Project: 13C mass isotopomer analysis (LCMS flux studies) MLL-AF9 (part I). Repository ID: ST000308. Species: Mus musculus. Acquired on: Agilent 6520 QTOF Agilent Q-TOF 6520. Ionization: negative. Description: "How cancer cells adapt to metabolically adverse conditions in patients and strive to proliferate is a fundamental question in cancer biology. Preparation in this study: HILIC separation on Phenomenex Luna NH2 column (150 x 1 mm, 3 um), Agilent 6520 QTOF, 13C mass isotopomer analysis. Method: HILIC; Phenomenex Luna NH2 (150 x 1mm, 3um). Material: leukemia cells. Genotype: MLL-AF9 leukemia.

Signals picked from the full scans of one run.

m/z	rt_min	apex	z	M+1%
425.080	15.52	1.1e4	1	24
288.950	15.54	2.4e4	1	15
291.041	15.54	7.0e3	1	33
259.022	15.56	1.7e4	1	16
198.953	15.56	6.4e3	-	-
261.029	15.57	4.0e4	1	8
275.088	15.61	7.8e3	-	-
322.044	15.62	7.6e4	-	-
373.099	15.64	1.2e5	1	17
1079.530	15.64	6.9e3	2	105
121.029	15.67	6.4e3	-	-
323.028	15.69	2.0e5	1	28
327.041	15.69	2.5e4	1	21
326.038	15.71	2.6e4	-	-
401.004	15.71	1.4e4	1	34
647.065	15.71	9.1e3	1	58
674.104	15.72	6.6e3	1	54
673.099	15.72	6.5e3	-	-
670.090	15.74	2.3e4	1	49
424.031	15.74	1.7e4	1	31
346.055	15.76	4.6e5	1	21
350.068	15.76	3.4e4	1	17
693.116	15.76	3.4e4	1	44
349.064	15.76	3.1e4	-	-
697.129	15.76	8.3e3	1	37
112.936	15.76	6.4e3	-	-
404.013	15.77	2.0e4	1	32
236.022	15.82	3.1e4	-	-
266.033	15.84	1.5e4	1	11
247.041	15.91	6.8e3	-	-
129.018	15.92	1.1e4	1	5
441.131	15.92	9.5e3	1	38
250.038	15.94	4.8e4	1	11
590.080	15.96	7.8e3	1	33
588.073	15.96	6.9e3	1	32
258.920	15.99	2.1e4	-	-
810.736	15.99	8.6e3	3	120
606.076	16.01	1.3e4	1	40
611.143	16.07	2.1e5	1	27
305.066	16.07	2.5e4	2	30
633.125	16.07	1.7e4	1	31
272.088	16.07	8.3e3	1	15
558.063	16.17	1.0e4	1	30
236.903	16.24	3.0e4	1	7
176.936	16.24	1.8e4	-	-
314.885	16.26	2.6e4	-	-
254.913	16.26	1.9e4	1	7
296.869	16.26	1.9e4	1	11
252.923	16.26	1.3e4	-	-
434.816	16.26	7.5e3	-	-
356.841	16.26	6.9e3	-	-
234.913	16.27	2.7e4	-	-
194.945	16.27	1.7e4	-	-
374.846	16.27	1.2e4	1	19
312.892	16.27	1.1e4	-	-
334.879	16.27	9.8e3	1	8
294.880	16.27	6.5e3	-	-
394.846	16.27	6.4e3	1	21
174.946	16.29	4.8e4	-	-
134.894	16.29	2.3e4	-	-
216.927	16.31	1.7e4	-	-
136.892	16.32	8.3e3	-	-
198.918	16.36	6.7e3	-	-
991.288	16.41	1.2e4	1	42
826.074	16.41	8.1e3	3	75
991.688	16.42	1.7e4	1	9
991.489	16.42	1.6e4	1	17
991.887	16.42	1.3e4	1	8
992.088	16.42	8.3e3	1	10
232.919	16.42	6.5e3	-	-
275.087	16.49	8.0e3	-	-
379.048	16.54	4.4e4	2	27
261.071	16.56	2.4e4	1	11
229.044	16.56	2.3e4	1	14
317.097	16.56	8.4e3	-	-
300.037	16.56	7.5e3	-	-
247.056	16.57	4.6e4	1	10
771.283	16.61	1.5e4	1	39
303.082	16.62	2.2e4	1	18
362.049	16.64	7.4e4	1	27
289.066	16.64	3.8e4	1	13
365.059	16.64	8.5e3	-	-
366.063	16.64	8.3e3	1	22
271.056	16.66	2.5e4	-	-
372.970	16.72	7.1e3	1	28
191.019	16.79	3.6e5	1	9
294.993	16.79	9.4e4	1	21
111.008	16.79	3.3e4	-	-
293.996	16.79	2.4e4	-	-
129.019	16.79	1.4e4	1	18
112.012	16.79	9.0e3	-	-
113.015	16.79	8.0e3	-	-
173.007	16.79	7.5e3	-	-
411.077	16.81	8.8e3	-	-
195.032	16.81	7.8e3	1	14
147.029	16.81	6.4e3	1	17
347.039	16.84	3.0e4	1	28
205.035	16.87	1.1e4	-	-
170.045	16.89	6.3e3	-	-
204.033	16.91	3.6e4	-	-
248.023	16.91	2.6e4	1	19
126.055	16.91	1.7e4	1	10
82.066	16.91	1.0e4	1	7
579.026	17.12	1.9e4	1	21
581.033	17.12	1.4e4	1	33
742.068	17.19	1.0e4	1	30
441.131	17.32	7.3e3	1	36
402.009	17.54	3.5e4	-	-
247.040	17.54	7.7e3	-	-
407.006	17.72	1.0e4	-	-
406.003	17.72	9.9e3	-	-
402.994	17.74	7.2e4	1	29
440.949	17.74	1.3e4	1	30
426.021	17.82	2.9e5	1	21
429.030	17.82	2.2e4	-	-
499.953	17.82	1.7e4	1	23
346.055	17.82	9.4e3	-	-
463.976	17.84	4.5e4	1	24
430.034	17.84	2.2e4	1	19
537.909	17.84	1.4e4	1	26
448.002	17.84	9.2e3	-	-
503.993	17.84	8.5e3	1	26
462.064	18.46	1.8e4	1	25
500.020	18.46	8.1e3	1	29
340.994	18.52	6.3e3	-	-
481.975	18.54	1.1e4	-	-
442.015	18.59	1.2e4	1	30
510.000	18.67	9.9e3	1	24
505.987	18.69	1.2e5	1	22
426.020	18.69	1.8e4	1	23
581.899	18.69	1.2e4	1	27
543.943	18.71	5.1e4	1	23
617.873	18.71	9.0e3	1	27
527.966	18.71	7.2e3	1	28
520.915	18.72	1.1e4	1	29
482.960	18.74	2.5e4	1	28
258.921	22.42	5.3e4	-	-
260.919	22.42	7.4e3	-	-
332.915	22.42	7.0e3	-	-
330.918	22.76	1.4e4	-	-
259.921	22.97	1.1e4	-	-
257.924	23.12	1.3e4	-	-
312.908	23.31	1.2e4	-	-
980.016	23.34	1.8e4	-	-
276.931	23.44	6.9e3	-	-
336.898	25.92	1.2e4	-	-
232.924	26.25	1.8e4	-	-
208.934	26.30	9.4e3	-	-
154.947	26.34	2.1e4	-	-
172.957	26.37	3.6e4	-	-
136.936	26.42	6.9e3	-	-
235.180	26.74	2.2e4	-	-
271.154	26.74	1.3e4	-	-
501.664	26.77	6.4e3	2	57
514.670	26.79	1.2e4	2	54
1030.353	26.79	9.2e3	1	51
325.032	26.84	1.8e4	1	23
289.057	26.84	1.1e4	1	27
271.100	26.85	5.0e4	1	21
211.078	26.85	3.7e4	1	20
59.014	26.85	2.9e4	-	-
93.034	26.85	1.9e4	1	8
265.146	26.89	8.1e3	1	16
297.152	26.90	8.6e3	1	21
399.051	26.94	2.6e4	1	29
311.167	26.97	1.6e4	1	19
255.232	27.02	2.2e4	1	20
325.183	27.04	1.1e4	1	21
281.247	27.04	6.9e3	1	19
285.097	27.07	1.5e5	1	25
345.116	27.07	3.6e4	1	25
321.073	27.07	2.8e4	1	24
459.017	27.09	1.3e4	1	32
461.023	27.09	8.8e3	-	-
339.198	27.10	8.0e3	1	23
473.069	27.12	1.3e4	1	36
519.109	27.22	2.8e5	1	37
283.263	27.24	7.6e3	1	24
383.066	27.25	2.7e4	1	26
533.037	27.32	1.3e4	1	39
547.095	27.34	6.7e3	1	42
395.092	27.35	1.9e4	1	30
359.116	27.37	4.6e4	1	30
223.027	27.37	6.7e3	1	23
957.509	27.40	1.5e4	2	105
579.075	27.44	6.9e4	1	40
543.098	27.44	2.3e4	1	49
311.113	27.44	6.3e3	1	26
441.131	27.45	2.0e6	1	31
405.155	27.45	6.2e5	1	31
465.174	27.45	2.7e5	1	34
599.230	27.45	2.7e4	1	46
593.127	27.47	5.2e4	1	43
539.140	27.47	1.2e4	1	47
597.115	27.47	6.4e3	-	-
645.448	27.59	1.3e4	-	-
258.920	27.60	9.3e3	-	-
455.059	27.62	1.3e4	1	36
479.104	27.62	6.4e3	1	42
653.094	27.64	4.9e4	1	47
647.464	27.64	3.9e4	1	39
738.507	27.64	8.0e3	-	-
619.433	27.64	7.3e3	1	43
247.040	27.64	6.9e3	-	-
399.051	27.64	6.8e3	-	-
465.132	27.67	1.5e4	-	-
469.111	27.70	1.3e4	1	39
673.480	27.72	2.4e4	-	-
861.549	27.72	1.5e4	-	-
433.136	27.72	7.1e3	1	45
834.528	27.74	3.3e4	1	60
667.146	27.75	1.9e4	1	51
862.551	27.77	8.3e3	-	-
760.513	27.79	1.6e5	1	43
671.464	27.79	7.6e3	-	-
674.483	27.80	1.0e4	-	-
479.173	27.84	3.6e4	1	40
515.150	27.85	1.8e5	1	39
465.128	27.89	1.7e4	1	39
713.185	27.90	1.3e5	1	52
659.197	27.90	2.1e4	1	53
729.113	27.95	6.5e3	1	49
727.114	28.00	9.7e3	-	-
810.529	28.04	1.2e5	1	48
725.443	28.05	8.0e3	-	-
821.556	28.07	8.1e3	-	-
773.153	28.10	7.5e4	1	58
577.123	28.10	2.1e4	-	-
576.118	28.10	1.4e4	-	-
579.122	28.10	1.2e4	-	-
836.542	28.15	1.5e4	1	56
789.537	28.15	9.4e3	-	-
575.116	28.17	3.1e4	-	-
578.125	28.17	8.6e3	-	-
786.529	28.22	3.2e5	1	46
589.169	28.30	3.2e4	1	45
787.204	28.30	1.5e4	1	56
553.192	28.30	9.2e3	1	48
635.209	28.45	5.3e5	1	47
599.231	28.45	7.7e4	1	47
824.544	28.54	9.1e3	1	47
848.173	28.55	9.4e3	-	-
887.565	28.60	2.5e4	1	52
746.519	28.60	8.2e3	1	57
579.077	28.60	6.7e3	-	-
847.171	28.62	1.3e4	-	-
849.171	28.62	9.7e3	-	-
775.546	28.64	1.2e4	-	-
391.287	28.65	1.0e4	1	28
764.526	28.69	6.2e3	-	-
367.243	28.70	4.5e4	1	25
800.544	28.72	9.0e3	1	61
813.547	28.80	1.5e4	-	-
695.175	28.85	1.4e5	1	52
812.544	28.85	2.8e4	-	-
699.173	28.85	1.6e4	1	33
663.189	28.85	9.1e3	1	54
907.262	28.94	1.8e4	1	78
443.238	28.95	1.2e4	1	36
714.507	28.99	2.3e4	-	-
709.226	29.00	1.9e4	1	59
393.276	29.05	1.2e4	-	-
715.510	29.05	9.8e3	-	-
853.274	29.10	9.2e3	1	67
583.523	29.12	6.9e3	-	-
581.516	29.15	9.3e3	-	-
768.532	29.15	7.4e3	-	-
740.522	29.19	1.3e4	-	-
579.510	29.19	1.0e4	-	-
582.520	29.20	1.3e4	-	-
584.526	29.20	8.3e3	-	-
575.499	29.22	3.2e4	-	-
580.513	29.22	1.8e4	-	-
741.526	29.24	6.2e3	-	-
967.229	29.27	1.6e4	1	74
465.139	29.27	6.5e3	-	-
913.581	29.29	2.0e4	1	52
577.500	29.29	1.7e4	-	-
578.506	29.30	2.0e4	-	-
574.496	29.34	7.6e4	-	-
576.497	29.34	4.0e4	-	-
837.550	29.44	2.9e4	-	-
839.559	29.50	1.1e4	-	-
838.556	29.55	2.1e4	-	-
389.308	29.70	1.9e4	1	31
863.567	29.75	2.5e5	1	48
829.285	29.87	4.9e4	-	-
793.308	29.89	9.2e3	1	68
831.284	29.90	3.2e4	1	49
830.287	29.92	3.1e4	-	-
889.581	30.22	3.0e4	1	55
797.549	30.39	7.6e3	-	-
889.251	30.45	7.7e3	1	65
796.547	30.47	1.8e4	-	-
794.547	30.49	3.8e4	-	-
818.591	30.52	1.4e4	-	-
788.544	30.64	8.0e4	1	50
795.550	30.70	1.9e4	-	-
723.514	30.79	3.3e4	-	-
672.495	30.79	8.5e3	-	-
722.512	30.87	7.3e4	-	-
819.594	30.94	7.3e3	-	-
749.531	30.99	1.0e4	-	-
748.528	31.14	2.1e4	-	-
517.277	31.37	6.9e3	-	-
515.280	31.39	1.4e4	-	-
744.554	31.59	9.5e3	-	-
698.512	31.64	5.7e4	1	48
700.521	31.70	9.4e3	-	-
724.525	31.74	2.1e4	1	49
1023.361	31.82	8.8e3	1	82
822.566	32.10	1.6e4	-	-
821.571	32.22	1.7e4	-	-
823.571	32.29	7.9e3	-	-
820.566	32.32	3.4e4	-	-
791.542	32.57	1.7e4	-	-
792.549	32.70	6.8e3	1	32
790.539	32.72	3.2e4	-	-
